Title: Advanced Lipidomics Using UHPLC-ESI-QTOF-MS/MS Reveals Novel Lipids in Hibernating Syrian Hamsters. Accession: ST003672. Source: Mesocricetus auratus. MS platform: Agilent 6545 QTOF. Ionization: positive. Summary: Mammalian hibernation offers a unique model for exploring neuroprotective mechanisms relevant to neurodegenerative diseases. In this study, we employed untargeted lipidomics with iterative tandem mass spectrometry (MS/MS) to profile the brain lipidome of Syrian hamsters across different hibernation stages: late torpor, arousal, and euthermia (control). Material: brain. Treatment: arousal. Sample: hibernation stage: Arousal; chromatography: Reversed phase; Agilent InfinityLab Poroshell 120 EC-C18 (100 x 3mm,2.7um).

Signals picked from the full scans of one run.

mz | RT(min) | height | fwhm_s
732.287 | 2.79 | 6.0e2 | 5
648.322 | 2.79 | 5.9e2 | 4
664.295 | 2.79 | 5.6e2 | 5
626.340 | 2.80 | 3.2e3 | 5
652.335 | 2.80 | 8.8e2 | 5
560.311 | 2.80 | 7.8e2 | 4
586.326 | 2.80 | 7.8e2 | 5
566.320 | 2.80 | 5.5e2 | 4
324.290 | 2.82 | 1.7e3 | 5
382.342 | 2.82 | 9.1e2 | 5
398.232 | 2.82 | 8.2e2 | 53
370.273 | 2.82 | 7.6e2 | 4
237.131 | 2.84 | 5.1e2 | 8
499.409 | 2.85 | 5.2e2 | 19
583.325 | 2.87 | 3.1e3 | 5
623.315 | 2.87 | 1.1e3 | 4
338.254 | 2.87 | 5.3e2 | 49
606.275 | 2.89 | 1.6e3 | 5
712.220 | 2.89 | 1.4e3 | 4
462.295 | 2.89 | 1.2e3 | 6
566.260 | 2.89 | 7.5e2 | 5
644.233 | 2.89 | 6.8e2 | 4
632.269 | 2.89 | 6.3e2 | 5
546.254 | 2.89 | 6.0e2 | 6
622.249 | 2.89 | 5.7e2 | 4
538.362 | 2.89 | 5.3e2 | 5
262.981 | 2.90 | 7.2e2 | 66
552.306 | 2.94 | 2.9e3 | 5
548.296 | 2.94 | 2.2e3 | 6
510.355 | 2.94 | 1.8e3 | 5
574.288 | 2.94 | 1.5e3 | 4
570.277 | 2.94 | 1.1e3 | 5
592.259 | 2.94 | 9.2e2 | 5
226.182 | 2.94 | 5.0e2 | 40
315.253 | 2.95 | 3.7e3 | 5
373.306 | 2.95 | 1.3e3 | 6
345.232 | 2.97 | 5.2e2 | 44
403.284 | 2.99 | 1.3e3 | 5
441.241 | 2.99 | 7.9e2 | 4
548.370 | 3.02 | 2.7e3 | 5
493.386 | 3.02 | 2.1e3 | 5
435.333 | 3.02 | 1.7e3 | 5
385.178 | 3.02 | 6.9e2 | 120
210.113 | 3.02 | 6.3e2 | 156
461.359 | 3.02 | 6.3e2 | 12
552.330 | 3.04 | 8.5e2 | 4
174.149 | 3.04 | 5.8e2 | 55
109.101 | 3.04 | 5.3e2 | 18
510.355 | 3.05 | 3.1e3 | 5
416.348 | 3.05 | 7.1e2 | 9
409.330 | 3.07 | 4.5e3 | 4
401.266 | 3.07 | 4.4e3 | 5
396.310 | 3.07 | 1.3e3 | 5
379.284 | 3.07 | 1.2e3 | 4
482.363 | 3.07 | 8.2e2 | 8
252.124 | 3.07 | 6.7e2 | 44
417.240 | 3.07 | 6.5e2 | 4
467.384 | 3.09 | 4.0e3 | 5
460.280 | 3.09 | 3.8e3 | 5
482.261 | 3.09 | 2.2e3 | 5
537.148 | 3.09 | 1.9e3 | 5
223.064 | 3.09 | 1.2e3 | 4
519.138 | 3.09 | 9.7e2 | 4
355.069 | 3.09 | 8.2e2 | 4
431.314 | 3.09 | 6.7e2 | 4
461.286 | 3.10 | 2.7e3 | 40
716.550 | 3.10 | 8.2e2 | 9
564.264 | 3.10 | 6.8e2 | 4
103.956 | 3.10 | 5.2e2 | 43
506.324 | 3.12 | 1.1e3 | 12
468.308 | 3.15 | 1.2e3 | 4
672.525 | 3.15 | 1.2e3 | 49
440.314 | 3.15 | 1.1e3 | 4
172.097 | 3.15 | 6.5e2 | 11
286.274 | 3.19 | 1.6e3 | 5
206.915 | 3.19 | 8.5e2 | 70
251.186 | 3.19 | 6.1e2 | 41
358.343 | 3.20 | 1.9e3 | 4
628.499 | 3.20 | 1.6e3 | 110
508.376 | 3.20 | 1.0e3 | 5
171.156 | 3.20 | 7.7e2 | 13
536.371 | 3.20 | 7.3e2 | 5
371.229 | 3.20 | 5.2e2 | 47
435.284 | 3.22 | 1.5e3 | 4
508.277 | 3.24 | 4.5e3 | 5
590.280 | 3.24 | 1.0e3 | 5
696.225 | 3.24 | 7.9e2 | 4
703.539 | 3.24 | 5.2e2 | 61
416.372 | 3.24 | 5.1e2 | 55
416.348 | 3.25 | 9.4e2 | 6
154.141 | 3.25 | 5.0e2 | 8
584.473 | 3.27 | 2.4e3 | 104
465.362 | 3.29 | 2.0e3 | 147
546.353 | 3.29 | 1.1e3 | 5
409.230 | 3.29 | 1.1e3 | 5
437.351 | 3.29 | 9.8e2 | 7
456.285 | 3.29 | 8.8e2 | 121
327.226 | 3.29 | 7.3e2 | 7
444.308 | 3.29 | 5.4e2 | 13
395.306 | 3.30 | 1.9e3 | 6
409.320 | 3.30 | 1.7e3 | 7
457.321 | 3.30 | 1.6e3 | 8
423.337 | 3.30 | 1.5e3 | 7
388.317 | 3.30 | 1.3e3 | 118
487.411 | 3.30 | 6.0e2 | 8
540.446 | 3.34 | 3.4e3 | 108
542.425 | 3.34 | 7.6e2 | 9
377.241 | 3.34 | 6.6e2 | 4
422.349 | 3.34 | 6.2e2 | 13
273.228 | 3.34 | 5.2e2 | 119
528.437 | 3.34 | 5.2e2 | 25
264.159 | 3.34 | 5.2e2 | 17
412.389 | 3.35 | 2.0e3 | 9
541.421 | 3.35 | 1.2e3 | 4
629.502 | 3.35 | 6.4e2 | 102
465.330 | 3.35 | 5.7e2 | 49
496.421 | 3.39 | 4.7e3 | 119
504.306 | 3.39 | 1.8e3 | 5
385.371 | 3.39 | 1.7e3 | 5
526.287 | 3.39 | 1.2e3 | 4
348.287 | 3.39 | 1.1e3 | 6
341.302 | 3.39 | 7.1e2 | 4
550.386 | 3.40 | 2.2e3 | 4
369.240 | 3.42 | 1.5e3 | 4
435.378 | 3.44 | 1.1e3 | 34
328.320 | 3.44 | 1.1e3 | 6
376.321 | 3.44 | 1.0e3 | 4
452.394 | 3.45 | 4.7e3 | 113
434.374 | 3.45 | 1.6e3 | 4
371.163 | 3.45 | 8.3e2 | 196
446.347 | 3.45 | 7.8e2 | 12
532.340 | 3.45 | 6.9e2 | 7
392.352 | 3.45 | 5.7e2 | 51
582.424 | 3.47 | 2.7e3 | 5
451.303 | 3.47 | 1.5e3 | 11
286.274 | 3.47 | 1.4e3 | 5
485.441 | 3.47 | 6.7e2 | 42
378.330 | 3.47 | 6.0e2 | 39
628.356 | 3.48 | 1.6e3 | 5
256.263 | 3.48 | 7.8e2 | 5
394.352 | 3.50 | 3.6e3 | 166
508.339 | 3.50 | 1.3e3 | 4
498.400 | 3.50 | 5.2e2 | 7
452.311 | 3.52 | 1.2e3 | 6
282.279 | 3.52 | 7.5e2 | 8
251.184 | 3.52 | 5.3e2 | 23
408.368 | 3.53 | 3.6e3 | 88
350.326 | 3.53 | 1.2e3 | 119
348.311 | 3.55 | 3.9e3 | 5
691.529 | 3.55 | 3.9e3 | 4
749.477 | 3.55 | 3.1e3 | 5
395.305 | 3.55 | 2.3e3 | 6
443.344 | 3.55 | 1.1e3 | 187
429.321 | 3.55 | 1.0e3 | 7
511.255 | 3.55 | 8.4e2 | 4
333.299 | 3.55 | 7.1e2 | 50
796.238 | 3.55 | 5.6e2 | 4
430.323 | 3.55 | 5.3e2 | 9
559.426 | 3.55 | 5.1e2 | 113
493.420 | 3.55 | 5.0e2 | 28
109.102 | 3.55 | 5.0e2 | 26
726.603 | 3.57 | 2.7e3 | 5
608.290 | 3.57 | 2.3e3 | 5
409.321 | 3.57 | 2.2e3 | 6
435.265 | 3.57 | 1.8e3 | 78
714.235 | 3.57 | 1.6e3 | 4
429.289 | 3.57 | 1.5e3 | 7
423.336 | 3.57 | 1.4e3 | 8
429.253 | 3.57 | 1.4e3 | 5
572.368 | 3.57 | 1.4e3 | 4
464.315 | 3.57 | 1.3e3 | 7
457.320 | 3.57 | 1.3e3 | 7
540.379 | 3.57 | 9.8e2 | 4
690.530 | 3.57 | 9.3e2 | 4
568.276 | 3.57 | 8.0e2 | 4
541.390 | 3.57 | 6.7e2 | 7
548.270 | 3.57 | 6.4e2 | 4
171.155 | 3.57 | 6.1e2 | 11
415.275 | 3.57 | 6.1e2 | 13
573.455 | 3.57 | 5.5e2 | 10
713.514 | 3.58 | 5.3e2 | 4
114.066 | 3.58 | 5.0e2 | 11
364.342 | 3.60 | 1.3e3 | 46
437.302 | 3.60 | 1.1e3 | 4
347.315 | 3.60 | 7.1e2 | 12
171.139 | 3.60 | 5.3e2 | 7
558.356 | 3.62 | 9.2e2 | 4
466.368 | 3.62 | 6.3e2 | 70
510.436 | 3.62 | 5.6e2 | 5
642.514 | 3.62 | 5.3e2 | 7
358.207 | 3.62 | 5.1e2 | 46
391.350 | 3.63 | 1.6e3 | 152
298.310 | 3.63 | 5.7e2 | 6
497.424 | 3.65 | 1.5e3 | 111
312.362 | 3.65 | 1.1e3 | 103
530.321 | 3.67 | 1.6e3 | 4
552.304 | 3.67 | 1.0e3 | 4
303.289 | 3.67 | 6.2e2 | 13
598.489 | 3.67 | 5.0e2 | 9
405.368 | 3.68 | 1.4e3 | 55
378.331 | 3.68 | 5.9e2 | 21
240.154 | 3.68 | 5.4e2 | 52
379.282 | 3.70 | 3.2e3 | 5
427.388 | 3.72 | 9.6e2 | 87
374.327 | 3.72 | 5.6e2 | 84
311.182 | 3.72 | 5.6e2 | 11
154.141 | 3.72 | 5.1e2 | 24
388.394 | 3.73 | 3.5e3 | 74
228.196 | 3.73 | 3.3e3 | 5
408.309 | 3.73 | 1.8e3 | 5
554.462 | 3.73 | 8.1e2 | 5
159.035 | 3.73 | 5.0e2 | 13
371.101 | 3.77 | 3.1e3 | 4
223.063 | 3.77 | 2.0e3 | 4
445.120 | 3.77 | 9.7e2 | 4
309.290 | 3.77 | 9.5e2 | 5
351.267 | 3.78 | 8.0e2 | 8
400.377 | 3.78 | 5.9e2 | 45
790.587 | 3.78 | 5.3e2 | 179
409.319 | 3.80 | 1.8e3 | 7
449.394 | 3.80 | 8.4e2 | 73
510.434 | 3.80 | 6.6e2 | 6
373.322 | 3.82 | 5.9e2 | 55
157.140 | 3.85 | 8.7e2 | 66
246.929 | 3.85 | 5.4e2 | 84
355.368 | 3.87 | 7.7e2 | 99
534.353 | 3.87 | 6.7e2 | 10
466.408 | 3.87 | 5.9e2 | 21
532.366 | 3.88 | 8.3e2 | 6
210.113 | 3.88 | 5.8e2 | 38
342.265 | 3.88 | 5.1e2 | 16
510.294 | 3.90 | 3.0e3 | 5
744.580 | 3.90 | 6.0e2 | 52
372.345 | 3.90 | 5.8e2 | 6
140.002 | 3.90 | 5.1e2 | 46
592.295 | 3.92 | 8.2e2 | 4
404.236 | 3.92 | 5.0e2 | 26
228.196 | 3.93 | 3.1e3 | 5
408.309 | 3.93 | 1.5e3 | 8
244.191 | 3.93 | 8.9e2 | 5
226.181 | 3.93 | 8.6e2 | 9
109.102 | 3.93 | 6.7e2 | 18
422.383 | 3.93 | 6.6e2 | 11
700.555 | 3.95 | 5.1e2 | 45
367.280 | 3.97 | 1.8e3 | 4
114.110 | 3.97 | 7.0e2 | 70
252.123 | 3.97 | 5.6e2 | 32
383.258 | 3.97 | 5.0e2 | 4
380.425 | 3.98 | 1.1e3 | 21
321.227 | 3.98 | 5.1e2 | 35
395.305 | 4.00 | 1.5e3 | 6
492.345 | 4.00 | 1.4e3 | 5
230.957 | 4.00 | 1.2e3 | 133
601.439 | 4.00 | 1.0e3 | 4
411.245 | 4.00 | 7.5e2 | 6
656.529 | 4.00 | 6.6e2 | 42
311.184 | 4.00 | 5.2e2 | 13
415.273 | 4.00 | 5.2e2 | 13
497.393 | 4.00 | 5.1e2 | 9
436.268 | 4.02 | 5.8e2 | 106
739.545 | 4.02 | 5.2e2 | 5
328.321 | 4.03 | 2.0e3 | 5
386.381 | 4.03 | 1.2e3 | 17
702.535 | 4.03 | 1.0e3 | 157
788.610 | 4.03 | 5.7e2 | 93
273.946 | 4.03 | 5.7e2 | 42
484.384 | 4.03 | 5.3e2 | 22
337.196 | 4.03 | 5.0e2 | 9
703.509 | 4.05 | 5.9e2 | 36
383.329 | 4.05 | 5.7e2 | 37
314.304 | 4.07 | 7.8e2 | 5
612.503 | 4.07 | 6.3e2 | 50
284.180 | 4.07 | 5.2e2 | 17
270.971 | 4.07 | 5.2e2 | 13
323.163 | 4.08 | 5.5e2 | 12
171.157 | 4.08 | 5.1e2 | 7
385.379 | 4.10 | 2.6e3 | 93
456.405 | 4.10 | 8.1e2 | 5
400.377 | 4.10 | 5.8e2 | 34
119.049 | 4.10 | 5.0e2 | 34
568.191 | 4.12 | 3.7e3 | 4
455.335 | 4.12 | 1.7e3 | 4
609.218 | 4.12 | 1.3e3 | 4
149.100 | 4.12 | 6.1e2 | 25
415.343 | 4.12 | 5.8e2 | 4
457.409 | 4.12 | 5.7e2 | 74
637.469 | 4.12 | 5.6e2 | 44
437.263 | 4.12 | 5.5e2 | 7
272.944 | 4.12 | 5.4e2 | 63
725.522 | 4.12 | 5.3e2 | 30
354.336 | 4.13 | 7.6e2 | 5
659.482 | 4.13 | 7.5e2 | 51
412.389 | 4.13 | 7.1e2 | 6
568.477 | 4.13 | 6.5e2 | 48
450.380 | 4.13 | 6.5e2 | 26
421.359 | 4.15 | 7.1e2 | 94
382.404 | 4.15 | 5.2e2 | 36
144.102 | 4.15 | 5.0e2 | 39
363.287 | 4.17 | 3.3e3 | 5
166.086 | 4.17 | 7.1e2 | 19
519.379 | 4.17 | 5.7e2 | 94
615.457 | 4.20 | 8.8e2 | 26
524.451 | 4.20 | 7.3e2 | 30
499.519 | 4.20 | 7.1e2 | 34
192.138 | 4.20 | 6.7e2 | 32
616.465 | 4.20 | 6.7e2 | 117
240.154 | 4.20 | 5.1e2 | 10
397.271 | 4.22 | 2.7e3 | 4
341.303 | 4.22 | 1.9e3 | 4
190.126 | 4.22 | 5.7e2 | 44
498.499 | 4.22 | 5.6e2 | 23
320.293 | 4.22 | 5.4e2 | 62
555.470 | 4.22 | 5.1e2 | 21
340.393 | 4.23 | 3.5e3 | 65
365.302 | 4.23 | 2.1e3 | 4
552.403 | 4.23 | 1.9e3 | 5
529.426 | 4.23 | 6.3e2 | 30
251.185 | 4.23 | 5.8e2 | 86
593.442 | 4.23 | 5.5e2 | 49
180.127 | 4.23 | 5.1e2 | 16
525.425 | 4.25 | 1.5e3 | 6
480.423 | 4.25 | 7.3e2 | 19
681.495 | 4.25 | 5.8e2 | 56
454.461 | 4.25 | 5.1e2 | 31
270.315 | 4.27 | 6.8e2 | 62
409.183 | 4.27 | 5.4e2 | 59
369.384 | 4.28 | 3.3e3 | 104
571.430 | 4.28 | 7.2e2 | 66
202.962 | 4.28 | 6.9e2 | 34
483.373 | 4.28 | 5.0e2 | 17
455.384 | 4.30 | 2.2e3 | 4
578.417 | 4.30 | 1.2e3 | 6
1080.796 | 4.30 | 6.2e2 | 24
497.395 | 4.32 | 3.7e3 | 5
439.341 | 4.32 | 1.2e3 | 5
360.289 | 4.32 | 1.2e3 | 4
314.304 | 4.32 | 9.3e2 | 5
436.396 | 4.32 | 6.8e2 | 54
361.223 | 4.32 | 6.6e2 | 35
109.101 | 4.32 | 6.5e2 | 20
397.333 | 4.32 | 6.5e2 | 4
123.117 | 4.32 | 6.0e2 | 14
499.408 | 4.32 | 5.6e2 | 62
742.565 | 4.32 | 5.4e2 | 9
747.591 | 4.33 | 3.8e3 | 5
395.305 | 4.33 | 2.8e3 | 6
279.159 | 4.33 | 2.8e3 | 6
267.268 | 4.33 | 2.2e3 | 4
457.285 | 4.33 | 2.1e3 | 6
188.968 | 4.33 | 1.7e3 | 54
429.288 | 4.33 | 1.6e3 | 7
769.572 | 4.33 | 1.6e3 | 5
113.133 | 4.33 | 1.4e3 | 5
572.452 | 4.33 | 1.3e3 | 22
782.666 | 4.33 | 1.2e3 | 6
539.287 | 4.33 | 1.0e3 | 5
363.310 | 4.33 | 8.0e2 | 97
111.044 | 4.33 | 6.9e2 | 44
528.430 | 4.33 | 6.8e2 | 24
1036.770 | 4.33 | 6.5e2 | 16
186.994 | 4.33 | 6.5e2 | 36
573.410 | 4.33 | 6.3e2 | 6
559.429 | 4.33 | 5.2e2 | 23
475.389 | 4.33 | 5.1e2 | 15
409.321 | 4.35 | 2.7e3 | 6
106.966 | 4.35 | 2.2e3 | 175
437.353 | 4.35 | 1.4e3 | 8
167.033 | 4.35 | 1.3e3 | 5
104.992 | 4.35 | 1.2e3 | 210
242.284 | 4.35 | 9.6e2 | 104
196.181 | 4.35 | 9.3e2 | 12
485.282 | 4.35 | 7.6e2 | 5
210.197 | 4.35 | 7.3e2 | 16
821.512 | 4.35 | 6.9e2 | 5
178.132 | 4.35 | 6.6e2 | 8
479.267 | 4.35 | 6.3e2 | 5
569.484 | 4.35 | 5.2e2 | 34
132.139 | 4.35 | 5.1e2 | 12
527.402 | 4.35 | 5.0e2 | 56
423.337 | 4.37 | 2.5e3 | 7
413.266 | 4.37 | 2.2e3 | 20
443.306 | 4.37 | 1.5e3 | 9
457.321 | 4.37 | 1.4e3 | 8
163.968 | 4.37 | 1.1e3 | 144
536.372 | 4.37 | 1.0e3 | 6
415.273 | 4.37 | 8.4e2 | 12
419.275 | 4.37 | 8.0e2 | 39
741.561 | 4.37 | 5.3e2 | 11
481.399 | 4.38 | 1.6e3 | 5
472.410 | 4.38 | 9.5e2 | 7
479.405 | 4.38 | 6.5e2 | 100
281.294 | 4.38 | 5.5e2 | 56
673.527 | 4.38 | 5.4e2 | 134
658.510 | 4.40 | 1.5e3 | 286
388.341 | 4.40 | 8.5e2 | 36
992.745 | 4.40 | 8.2e2 | 34
389.260 | 4.40 | 6.4e2 | 29
455.348 | 4.40 | 5.4e2 | 63
440.356 | 4.40 | 5.2e2 | 18
429.370 | 4.42 | 3.3e3 | 16
